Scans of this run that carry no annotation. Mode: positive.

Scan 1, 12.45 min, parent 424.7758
343.1937 999
361.2035 341
344.1993 222
125.0007 194
163.0148 181
339.2191 144
184.0739 138
345.2047 106
355.1879 94
181.0250 91
371.2088 82
369.2074 81
337.2144 75
362.2110 73
371.2303 67
240.1016 64
331.2202 64
164.0186 63
341.1796 60
216.9798 56
362.1736 56
367.1932 55
389.2336 50
357.2120 49
323.2278 49
359.2557 49
344.1393 48
370.2216 48
359.1618 48
341.2388 47
99.0790 46
365.2021 45
333.1786 43
342.2089 38
188.9950 38
276.0537 37

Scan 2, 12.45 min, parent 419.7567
339.2189 999
163.0161 312
357.2285 306
335.1638 226
340.2234 197
184.0733 183
337.1990 159
333.1490 147
355.1854 133
331.2104 130
321.2096 120
361.1765 91
353.1802 90
358.2361 90
125.0006 76
181.0269 73
336.1639 63
356.1993 61
240.0995 58
189.0062 57
313.2042 57
343.1982 56
322.2145 51
334.1610 48
341.2193 48
319.1976 46
359.1566 45
362.1738 45
187.0032 43
321.1751 43
340.1646 42
216.9736 39
191.0015 39
256.0050 39
331.1170 39
185.0779 39

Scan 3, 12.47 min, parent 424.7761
343.1913 999
163.0179 434
361.2038 381
344.1975 264
339.2158 246
184.0746 232
362.2046 209
367.1910 155
337.2078 147
345.2126 135
369.2076 129
355.1945 114
335.1666 114
181.0217 111
371.2210 107
419.2393 106
363.2217 98
216.9781 95
384.2172 93
344.1544 92
124.9978 83
359.1687 82
346.2112 79
359.2538 65
353.1792 63
363.2007 63
339.1789 61
420.2668 60
333.1443 58
357.1961 57
313.1732 53
340.2271 53
333.1734 52
264.0643 52
321.1839 52
347.2137 52

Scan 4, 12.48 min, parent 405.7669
335.1658 999
337.2031 738
355.1889 695
163.0147 489
184.0739 391
353.1759 312
333.1490 287
336.1714 231
351.1616 190
125.0004 186
181.0252 179
331.1357 131
338.1873 112
334.1559 104
319.1938 99
347.1920 99
354.1796 95
256.0033 90
255.0719 82
339.2191 78
356.1906 73
214.9392 73
95.0878 71
240.1018 70
145.0002 60
327.1536 58
195.0695 56
320.1983 54
357.2162 52
329.1750 49
329.1279 48
349.1536 46
345.1964 45
216.9769 44
283.2611 44
343.2048 44

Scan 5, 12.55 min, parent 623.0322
540.0066 999
623.0329 897
477.9876 352
558.0176 334
475.9900 260
393.9708 232
455.9865 194
415.9716 138
541.0106 125
413.9737 122
331.9502 97
351.9596 77
457.9856 72
289.9415 63
290.9270 55
478.9858 54
287.9470 50
353.9536 45
333.9524 44
352.9364 40
395.9675 38
411.9749 38
204.9737 38
269.9350 37
373.9611 37
274.9321 35
414.9680 35
559.0297 35
247.9329 33
329.9638 33
393.9045 33
391.9644 32

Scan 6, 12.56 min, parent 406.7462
335.1649 999
355.1904 400
353.1772 366
333.1483 363
163.0151 352
336.1684 282
124.9992 232
337.1980 231
351.1614 193
184.0709 187
181.0275 126
327.1600 90
334.1628 73
331.1378 72
338.1817 68
356.1735 56
352.1657 55
255.0675 54
170.9920 54
333.1055 54
339.2148 53
184.0465 52
347.1857 51
241.0518 50
356.1950 49
319.2000 48
283.1080 46
190.9927 45
128.9617 42
330.0385 41
240.0967 41
307.1405 41
309.1501 40
354.1883 40
164.9819 39
104.1059 37

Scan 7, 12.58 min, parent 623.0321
540.0057 999
623.0320 885
477.9889 386
558.0154 312
393.9702 239
475.9948 207
455.9844 170
415.9728 166
413.9775 147
541.0121 137
331.9560 119
457.9814 69
289.9444 68
351.9585 57
333.9487 48
395.9659 47
373.9692 47
478.9922 47
329.9611 46
291.9388 41
353.9517 40
391.9742 40
287.9479 39
290.9211 38
269.9361 37
416.9651 36

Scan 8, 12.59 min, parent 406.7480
335.1632 999
355.1926 484
353.1776 396
333.1500 381
163.0162 344
184.0739 344
337.1934 245
336.1676 242
351.1624 231
125.0009 181
331.1345 152
327.1566 148
347.1841 145
255.0665 130
354.1798 128
356.1681 128
164.9824 121
334.1621 114
188.0037 99
283.1048 93
181.0246 92
146.9689 75
240.1090 71
365.1953 69
109.1061 63
256.0674 61
339.2172 61
330.1883 61
256.0052 60
237.0555 57
332.1476 55
329.1232 55
329.1652 55
284.1237 55
274.0091 54
285.1204 54

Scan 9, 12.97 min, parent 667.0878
622.0292 999
623.0396 201
539.9882 110
621.9162 73
359.0399 66
557.9982 40
289.9393 40
239.0910 38
311.9477 38
167.0548 37
447.9757 37
602.0209 35
601.9805 35
624.0051 34
415.9821 34
395.9170 32
477.9908 32
360.0306 31
412.9613 31
295.0979 31
474.8577 31

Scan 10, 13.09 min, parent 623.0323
540.0062 999
623.0313 929
477.9895 381
558.0162 333
475.9934 265
393.9695 228
455.9859 209
415.9716 168
413.9748 147
331.9525 127
351.9586 113
541.0087 111
289.9442 79
457.9858 72
478.9797 51
287.9467 50
352.9432 49
291.9356 49
333.9458 48
373.9615 48
353.9506 47
290.9281 46
395.9637 43
125.9902 41
559.0227 41
329.9537 41
269.9362 35

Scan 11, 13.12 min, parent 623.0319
540.0059 999
623.0319 933
477.9891 445
558.0173 364
475.9931 261
455.9871 228
393.9694 224
413.9757 154
415.9702 150
331.9538 136
541.0067 129
351.9568 103
457.9808 81
289.9414 71
353.9541 66
478.9775 53
291.9399 49
287.9488 48
373.9629 48
329.9582 46
333.9485 46
245.9342 44
395.9654 43
559.0162 42
416.9606 39
311.9447 39
290.9246 39

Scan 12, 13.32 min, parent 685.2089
622.0283 999
623.0297 208
359.0218 184
225.0410 160
239.0902 140
240.0911 119
355.0697 115
429.0947 111
167.0555 110
360.0282 98
299.0463 91
419.0057 87
622.9088 80
357.0598 72
285.0098 67
621.9111 57
361.0041 55
340.9978 53
477.9944 52
420.0081 48
300.0593 47
541.0262 47
356.0745 43
429.0382 43
166.9750 43
168.0500 37
448.0941 36
207.0373 36
224.9987 36

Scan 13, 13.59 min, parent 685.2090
622.0331 999
359.0249 246
623.0230 109
225.0430 99
355.0640 99
225.0280 92
360.0349 89
356.0672 79
167.0544 75
239.0905 73
621.8969 72
429.0659 65
355.0365 60
539.9875 52
430.0865 47
303.0162 45
624.0441 43
304.0175 39
448.8823 39
299.0639 37
285.0265 37
154.1576 36
429.0992 36
240.0972 34
455.9925 33
334.1535 31
431.0783 31
228.9993 30

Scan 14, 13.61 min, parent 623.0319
540.0059 999
623.0310 947
477.9892 360
558.0170 312
475.9923 233
393.9709 217
455.9871 202
413.9770 155
331.9528 134
415.9710 133
541.0099 115
351.9594 90
289.9436 87
395.9670 58
478.9859 57
457.9844 55
353.9521 52
291.9397 48
269.9348 43
559.0157 40
287.9463 40
125.9909 39
290.9252 38
329.9608 37
333.9502 36
349.9636 35

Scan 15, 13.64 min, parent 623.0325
540.0051 999
623.0316 890
477.9887 390
558.0164 330
475.9943 245
393.9695 225
455.9849 179
413.9756 148
415.9727 136
541.0068 127
331.9514 120
351.9603 102
289.9416 74
457.9832 62
353.9546 62
478.9873 54
291.9399 46
559.0228 44
373.9633 43
395.9652 42
287.9455 41
290.9276 38
416.9651 37
352.9455 35
274.9345 35
349.9622 35
371.9702 35

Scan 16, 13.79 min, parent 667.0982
622.0280 999
623.0167 146
621.9441 129
359.0341 62
621.8940 62
478.9773 52
413.9503 50
621.8307 50
477.9734 47
225.0487 46
539.9988 46
624.0330 36
541.0021 34
406.9382 34
299.0650 33
336.9550 33
400.9751 31
424.9793 31

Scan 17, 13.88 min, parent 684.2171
622.0280 999
239.0962 188
359.0298 136
623.0275 112
299.0564 99
355.0688 99
429.0668 91
285.0094 75
225.0470 73
358.9811 72
622.9691 70
167.0600 67
624.0516 58
477.9799 56
223.0588 55
622.9007 55
361.0319 50
167.0289 49
149.0468 49
476.0041 46
227.0452 41
468.2353 39
266.9913 39
360.0336 39
419.9713 39
168.0558 38
540.0159 38
558.0135 38
621.8135 38
221.0663 34
356.8984 34
410.7986 34
317.0763 33

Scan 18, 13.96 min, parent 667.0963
622.0304 999
621.9500 245
623.0578 134
623.0059 102
539.9906 82
358.9935 76
477.9732 64
558.0063 64
190.0792 55
274.8552 48
337.2011 42
223.0856 41
302.9966 41
621.7937 41

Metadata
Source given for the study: animalia
Mass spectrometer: maXis
Preparation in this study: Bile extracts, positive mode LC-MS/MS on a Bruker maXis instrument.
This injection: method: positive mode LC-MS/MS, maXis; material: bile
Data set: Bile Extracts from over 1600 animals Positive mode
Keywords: Bile Acids, Animals, Bile Salts
